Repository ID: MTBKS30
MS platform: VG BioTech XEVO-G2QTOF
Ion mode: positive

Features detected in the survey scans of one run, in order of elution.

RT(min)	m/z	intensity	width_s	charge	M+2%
4.80	283.169	5.5e2	1	-	-
4.80	451.248	5.0e2	2	-	-
4.80	406.282	8.6e2	3	-	-
4.80	123.117	6.4e2	3	-	-
4.80	612.322	7.9e2	1	-	-
4.80	639.382	6.4e2	2	-	-
4.80	251.180	4.8e2	4	-	-
4.80	123.080	6.9e2	4	-	-
4.80	781.370	5.3e2	1	-	-
4.80	737.327	9.6e2	1	-	-
4.80	175.146	5.0e2	1	-	-
4.81	179.108	6.6e2	1	-	-
4.81	572.278	5.9e2	1	-	-
4.81	422.239	5.1e2	1	-	-
4.81	255.209	4.9e2	1	-	-
4.81	1226.641	7.4e2	1	-	-
4.81	626.295	1.2e3	3	1	-
4.81	253.195	5.4e2	3	-	-
4.81	173.132	4.8e2	3	-	-
4.81	640.282	5.4e2	1	-	-
4.81	269.191	5.1e2	2	-	-
4.82	151.111	8.2e2	2	-	-
4.82	210.156	7.2e2	2	-	-
4.82	626.266	4.6e2	1	-	-
4.82	987.467	8.1e2	1	1	-
4.82	281.154	6.9e2	2	-	-
4.82	737.336	1.2e3	2	1	-
4.82	339.109	1.6e3	5	-	-
4.82	247.169	5.8e2	2	-	-
4.83	987.487	1.2e3	1	1	-
4.83	420.184	1.2e3	2	-	-
4.83	588.262	1.1e3	3	-	-
4.83	1000.458	5.3e2	2	-	-
4.83	609.284	1.1e3	1	-	-
4.83	588.269	8.6e2	2	-	-
4.83	122.027	7.6e2	3	-	-
4.83	125.097	7.0e2	3	-	-
4.83	570.252	6.7e2	3	-	-
4.83	564.249	5.8e2	1	-	-
4.83	551.232	5.4e2	2	-	-
4.83	111.020	5.1e2	1	-	-
4.83	969.474	6.4e2	1	-	-
4.83	170.089	5.1e2	1	-	-
4.83	807.417	4.9e2	2	-	-
4.83	726.303	6.1e2	2	1	-
4.83	420.189	1.1e3	1	-	-
4.83	545.240	5.9e2	1	-	-
4.83	1080.476	9.0e2	2	-	-
4.83	300.172	5.4e2	1	-	-
4.83	825.422	4.9e2	1	-	-
4.84	725.306	1.3e3	2	-	-
4.84	987.471	7.0e2	1	-	-
4.84	739.338	6.3e2	1	-	-
4.84	567.234	4.7e2	0	-	-
4.84	487.268	5.8e2	3	-	-
4.84	1081.489	5.1e2	2	-	-
4.84	565.213	4.8e2	1	-	-
4.84	622.371	5.8e2	1	-	-
4.85	461.222	1.1e3	1	-	-
4.85	739.349	9.1e2	2	-	-
4.85	345.243	1.5e3	4	-	-
4.85	551.237	5.1e2	2	-	-
4.85	564.254	5.1e2	3	-	-
4.85	585.343	1.1e3	2	-	-
4.85	575.281	6.8e2	1	-	-
4.85	457.295	6.6e2	4	1	-
4.85	137.096	7.6e2	4	-	-
4.85	403.178	7.1e2	0	-	-
4.85	496.165	6.0e2	1	-	-
4.85	611.300	1.2e3	1	-	-
4.85	788.304	6.4e2	2	-	-
4.86	309.220	1.2e3	1	-	-
4.86	441.211	1.2e3	1	-	-
4.86	1082.494	9.7e2	2	-	-
4.86	1066.501	8.1e2	2	1	-
4.86	299.237	6.2e2	1	-	-
4.86	442.303	1.5e3	5	-	-
4.86	915.427	5.9e2	1	-	-
4.86	462.236	7.3e2	2	-	-
4.86	788.318	6.9e2	1	-	-
4.86	622.372	5.2e2	2	-	-
4.86	498.182	1.4e3	3	1	-
4.86	1069.533	1.2e3	1	-	-
4.86	918.423	9.7e2	1	-	-
4.86	424.208	4.9e2	1	-	-
4.87	440.203	1.0e3	1	-	-
4.87	955.390	9.5e2	2	-	-
4.87	213.175	7.1e2	3	-	-
4.87	149.132	5.0e2	1	-	-
4.87	604.358	1.5e3	2	-	-
4.87	432.220	6.4e2	3	-	-
4.87	1083.493	5.1e2	1	-	-
4.87	939.418	4.7e2	1	1	-
4.87	481.203	7.7e2	3	-	-
4.87	439.287	5.8e2	1	-	-
4.87	588.279	4.8e2	1	-	-
4.87	915.442	4.8e2	2	-	-
4.88	591.285	6.2e2	1	-	-
4.88	970.350	6.1e2	2	1	-
4.88	512.135	5.1e2	1	-	-
4.88	595.299	4.8e2	2	-	-
4.88	231.051	6.9e2	4	-	-
4.88	441.211	1.6e3	2	1	-
4.88	588.263	1.3e3	2	-	-
4.88	955.375	5.9e2	1	-	-
4.88	424.205	6.1e2	1	-	-
4.88	956.395	5.2e2	2	-	-
4.88	1066.513	6.3e2	2	-	-
4.88	691.358	5.1e2	2	-	-
4.88	785.424	4.6e2	1	-	-
4.89	120.089	4.7e2	3	-	-
4.89	604.348	4.6e2	1	-	-
4.89	787.302	4.7e2	1	-	-
4.89	462.232	6.1e2	1	-	-
4.89	505.284	8.0e2	2	-	-
4.89	691.376	5.3e2	2	-	-
4.89	1068.495	5.1e2	1	-	-
4.90	622.271	5.1e2	3	-	-
4.90	481.212	4.9e2	1	-	-
4.90	467.249	6.4e2	1	-	-
4.90	451.250	5.7e2	1	-	-
4.90	487.273	5.5e2	1	-	-
4.90	535.240	5.1e2	2	-	-
4.91	301.180	8.0e2	2	-	-
4.91	594.289	6.8e2	1	-	-
4.91	205.068	6.2e2	1	-	-
4.91	563.247	1.2e3	2	-	-
4.91	566.218	5.5e2	1	-	-
4.91	467.233	6.1e2	1	-	-
4.91	522.209	5.4e2	1	-	-
4.91	317.211	5.1e2	1	-	-
4.91	283.168	4.9e2	1	-	-
4.91	547.199	1.6e3	3	1	-
4.91	585.230	7.0e2	1	-	-
4.91	421.239	6.7e2	1	-	-
4.91	408.296	5.4e2	1	-	-
4.91	549.213	9.1e2	1	-	-
4.91	623.381	7.0e2	1	1	-
4.91	449.225	5.1e2	2	-	-
4.92	469.254	8.3e2	1	-	-
4.92	785.432	7.3e2	4	1	-
4.92	365.137	7.0e2	1	-	-
4.92	545.236	6.5e2	2	-	-
4.92	425.166	6.1e2	2	-	-
4.92	605.364	9.4e2	5	-	-
4.92	301.182	7.3e2	1	-	-
4.92	207.137	6.4e2	2	-	-
4.92	317.207	4.8e2	1	-	-
4.92	291.209	1.3e3	3	-	-
4.92	299.197	6.1e2	1	-	-
4.92	267.210	4.9e2	4	-	-
4.92	587.349	4.8e2	2	-	-
4.92	585.235	9.3e2	3	1	-
4.92	271.206	6.5e2	1	-	-
4.92	623.370	4.8e2	1	-	-
4.92	426.308	1.2e3	5	-	-
4.92	467.240	8.3e2	2	-	-
4.92	868.371	5.5e2	2	-	-
4.93	827.441	1.2e3	2	-	-
4.93	387.264	7.5e2	2	-	-
4.93	449.233	7.2e2	2	-	-
4.93	610.287	6.0e2	1	-	-
4.93	451.250	4.7e2	3	-	-
4.93	624.292	7.8e2	1	-	-
4.93	1031.494	4.6e2	1	-	-
4.93	565.211	1.3e3	4	1	34
4.93	567.233	8.3e2	1	-	-
4.93	408.299	7.2e2	3	-	-
4.93	587.357	6.3e2	3	-	-
4.93	781.346	6.2e2	1	-	-
4.93	594.308	4.9e2	1	-	-
4.93	439.284	4.9e2	1	-	-
4.93	271.202	7.8e2	1	-	-
4.93	549.221	7.8e2	3	-	-
4.93	421.233	5.9e2	1	-	-
4.93	629.372	5.2e2	2	-	-
4.94	281.227	8.3e2	3	-	-
4.94	389.285	6.5e2	1	-	-
4.94	497.178	5.5e2	1	-	-
4.94	449.227	5.5e2	1	-	-
4.94	991.500	5.0e2	2	-	-
4.94	387.276	5.0e2	1	-	-
4.94	677.325	4.8e2	1	1	-
4.94	269.189	1.1e3	3	-	-
4.94	525.364	5.3e2	2	-	-
4.94	287.199	5.2e2	1	-	-
4.94	425.161	4.8e2	1	-	-
4.94	604.347	6.8e2	2	-	-
4.94	317.245	6.7e2	1	-	-
4.94	571.186	6.0e2	2	-	-
4.94	1081.675	5.8e2	1	1	-
4.94	300.239	4.6e2	2	-	-
4.94	311.237	1.3e3	4	-	-
4.94	365.138	1.1e3	1	-	-
4.94	1031.511	1.1e3	2	-	-
4.94	809.433	8.9e2	3	-	-
4.94	317.212	6.8e2	3	-	-
4.94	647.371	5.6e2	2	1	-
4.94	201.161	5.3e2	1	-	-
4.94	444.324	4.7e2	1	-	-
4.94	389.284	6.6e2	1	-	-
4.94	409.131	6.3e2	1	-	-
4.94	522.211	4.8e2	2	-	-
4.94	782.369	4.6e2	2	-	-
4.95	567.225	9.3e2	2	-	-
4.95	391.123	7.0e2	2	-	-
4.95	169.050	5.4e2	2	-	-
4.95	781.364	7.6e2	2	-	-
4.95	253.193	7.6e2	1	-	-
4.95	451.242	5.4e2	2	-	-
4.95	421.238	5.2e2	0	-	-
4.95	1193.592	8.6e2	2	1	-
4.95	467.244	6.2e2	1	1	-
4.95	485.252	5.4e2	3	-	-
4.95	635.316	6.1e2	1	-	-
4.95	271.205	5.8e2	1	-	-
4.95	314.140	8.9e2	2	1	-
4.95	409.135	7.3e2	1	-	-
4.95	267.175	7.0e2	3	-	-
4.95	817.320	6.3e2	1	-	-
4.95	809.440	4.8e2	2	-	-
4.96	291.212	7.8e2	4	-	-
4.96	827.438	6.8e2	1	-	-
4.96	1032.503	5.6e2	2	-	-
4.96	567.215	5.4e2	1	-	-
4.96	439.281	5.4e2	1	-	-
4.96	626.298	4.9e2	0	-	-
4.96	1194.573	1.2e3	0	-	-
4.96	209.157	4.8e2	2	-	-
4.96	285.221	8.4e2	5	-	-
4.96	303.231	5.2e2	4	-	-
4.96	635.302	6.2e2	3	-	-
4.97	551.230	1.4e3	3	-	-
4.97	1194.551	7.5e2	1	-	-
4.97	565.216	4.6e2	1	-	-
4.97	455.281	4.6e2	1	-	-
4.97	1262.653	1.3e3	2	1	-
4.97	637.306	8.8e2	3	1	-
4.97	346.241	8.6e2	1	-	-
4.97	1263.649	6.8e2	1	-	-
4.97	425.269	5.4e2	2	-	-
4.97	547.203	4.9e2	1	-	-
4.97	552.234	5.4e2	3	-	-
4.98	1262.636	1.0e3	2	1	-
4.98	827.426	8.7e2	0	-	-
4.98	125.093	4.8e2	1	-	-
4.98	123.081	6.1e2	1	-	-
4.98	145.049	5.5e2	5	-	-
4.98	635.311	6.3e2	1	-	-
4.98	1082.495	6.2e2	1	-	-
4.98	794.352	6.2e2	2	-	-
4.98	435.248	4.9e2	1	-	-
4.98	576.300	1.4e3	3	-	-
4.98	291.209	9.7e2	2	-	-
4.98	737.330	8.6e2	1	-	-
4.98	453.263	8.5e2	2	1	-
4.98	810.353	8.4e2	2	-	-
4.98	609.279	6.7e2	1	-	-
4.98	1469.686	6.5e2	1	-	-
4.98	771.400	6.1e2	1	-	-
4.98	425.264	5.3e2	1	-	-
4.98	553.238	4.6e2	2	-	-
4.98	285.629	1.4e3	2	2	-
4.98	755.334	1.4e3	1	1	-
4.98	109.028	7.8e2	4	-	-
4.98	387.269	7.3e2	1	-	-
4.98	280.639	6.6e2	1	-	-
4.98	1247.549	5.7e2	2	-	-
4.98	781.373	4.8e2	1	-	-
4.99	367.122	6.7e2	5	-	-
4.99	810.338	6.2e2	1	-	-
4.99	437.269	5.2e2	2	-	-
4.99	453.268	5.0e2	1	-	-
4.99	127.039	1.6e3	6	-	-
4.99	125.096	8.2e2	2	-	-
4.99	299.165	5.9e2	1	-	-
4.99	167.069	5.7e2	3	-	-
4.99	426.313	5.2e2	1	-	-
4.99	287.202	4.7e2	1	-	-
4.99	827.438	7.2e2	1	-	-
4.99	811.352	6.1e2	1	-	-
4.99	881.386	5.9e2	2	1	-
4.99	317.245	5.0e2	1	-	-
4.99	549.208	4.9e2	2	-	-
4.99	1082.487	4.6e2	1	1	-
4.99	585.345	7.4e2	4	1	-
4.99	568.229	5.1e2	2	-	-
4.99	464.209	5.3e2	3	-	-
4.99	771.389	7.3e2	1	-	-
4.99	609.348	5.4e2	2	-	-
4.99	122.027	5.1e2	3	-	-
4.99	1248.566	4.8e2	1	-	-
4.99	267.178	4.7e2	1	-	-
5.00	455.280	8.6e2	2	-	-
5.00	536.243	6.8e2	2	-	-
5.00	460.323	6.4e2	1	-	-
5.00	271.203	4.8e2	1	-	-
5.00	437.275	4.7e2	1	-	-
5.00	169.049	5.4e2	3	-	-
5.00	294.634	9.9e2	2	-	-
5.00	455.274	6.5e2	1	-	-
5.00	553.249	5.2e2	1	-	-
5.00	827.454	4.6e2	0	-	-
5.00	771.400	8.1e2	1	1	-
5.00	425.304	1.1e3	2	-	-
5.00	1406.679	5.3e2	0	-	-
5.01	367.129	7.1e2	1	-	-
5.01	443.312	7.0e2	2	-	-
5.01	221.191	5.5e2	3	-	-
5.01	310.228	4.6e2	1	-	-
5.01	721.338	1.4e3	3	-	-
5.01	808.431	8.7e2	1	-	-
5.01	663.376	8.5e2	2	1	-
5.01	280.637	6.8e2	2	-	-
5.01	781.380	5.7e2	1	-	-
5.01	689.350	5.7e2	2	-	-
5.01	457.209	4.8e2	1	-	-
5.01	756.330	7.6e2	2	1	-
5.01	739.335	5.3e2	1	-	-
5.01	735.312	6.8e2	2	1	-
5.01	790.402	6.3e2	1	-	-
5.01	749.380	5.7e2	2	-	-
5.01	990.402	5.1e2	1	-	-
5.01	1406.656	4.9e2	1	1	-
5.01	808.406	4.8e2	2	-	-
5.02	781.366	9.9e2	2	1	-
5.02	459.228	6.0e2	1	-	-
5.02	783.377	1.5e3	3	-	-
5.02	739.349	7.8e2	2	-	-
5.02	724.364	7.5e2	1	1	-
5.02	806.466	5.8e2	2	-	-
5.02	609.285	4.8e2	1	-	-
5.02	826.440	9.2e2	0	-	-
5.02	443.318	6.1e2	1	-	-
5.02	1467.696	6.2e2	1	-	-
5.02	440.289	5.6e2	1	-	-
5.02	800.401	5.2e2	2	1	-
5.02	567.232	1.2e3	5	1	-
5.02	826.413	6.1e2	1	-	-
5.02	765.372	5.4e2	1	-	-
5.03	211.171	8.3e2	1	-	-
5.03	1029.487	8.0e2	2	-	-
5.03	590.290	7.1e2	1	-	-
5.03	421.281	6.7e2	1	-	-
5.03	483.312	5.8e2	4	-	-
5.03	707.363	5.6e2	3	-	-
5.03	422.283	5.3e2	2	-	-
5.03	219.176	4.6e2	1	-	-
5.03	175.148	1.1e3	4	1	-
5.03	517.317	5.9e2	2	-	-
5.03	201.162	5.5e2	2	-	-
5.03	569.231	5.1e2	1	-	-
5.04	421.273	1.4e3	3	-	-
5.04	207.066	4.6e2	3	-	-
5.04	663.378	5.9e2	1	-	-
5.04	457.204	5.5e2	1	-	-
5.04	209.154	8.7e2	3	-	-
5.04	645.369	7.0e2	1	-	-
5.04	1029.502	5.4e2	1	-	-
5.04	610.292	1.1e3	1	-	-
5.04	111.019	7.3e2	1	-	-
5.04	149.133	6.5e2	3	-	-
5.05	591.282	8.2e2	3	-	-
5.05	313.252	5.5e2	2	-	-
5.05	583.222	9.3e2	3	-	-
5.05	303.233	6.0e2	1	-	-
5.05	255.211	5.1e2	2	-	-
5.05	626.298	5.1e2	1	-	-
5.05	425.307	5.0e2	2	-	-
5.05	552.225	4.7e2	1	-	-
5.06	755.323	7.6e2	1	-	-
5.06	404.188	1.3e3	3	-	-
5.06	610.279	5.9e2	1	-	-
5.06	417.244	5.2e2	1	-	-
5.06	285.221	1.1e3	5	-	-
5.06	535.224	9.0e2	2	-	-
5.06	723.363	5.4e2	1	-	-
5.06	407.256	5.0e2	3	-	-
5.06	721.333	4.8e2	1	-	-
5.06	422.200	1.0e3	3	-	-
5.06	435.252	8.8e2	2	1	-
5.06	549.218	7.9e2	1	-	-
5.06	639.367	5.6e2	1	1	-
5.07	594.285	5.2e2	1	-	-
5.07	381.134	5.0e2	1	-	-
5.07	552.235	4.8e2	2	-	-
5.07	303.233	7.4e2	1	1	-
5.07	251.179	6.9e2	1	-	-
5.07	439.279	7.2e2	1	-	-
5.07	621.364	1.1e3	3	-	-
5.07	453.262	8.0e2	4	-	-
5.07	253.194	6.9e2	3	-	-
5.07	425.301	5.0e2	2	-	-
5.07	269.189	5.8e2	3	-	-
5.08	339.107	7.4e2	1	-	-
5.08	531.204	6.8e2	2	1	-
5.08	594.318	6.8e2	1	-	-
5.08	303.230	7.2e2	2	-	-
5.08	740.340	6.4e2	1	1	-
5.08	594.296	6.2e2	2	-	-
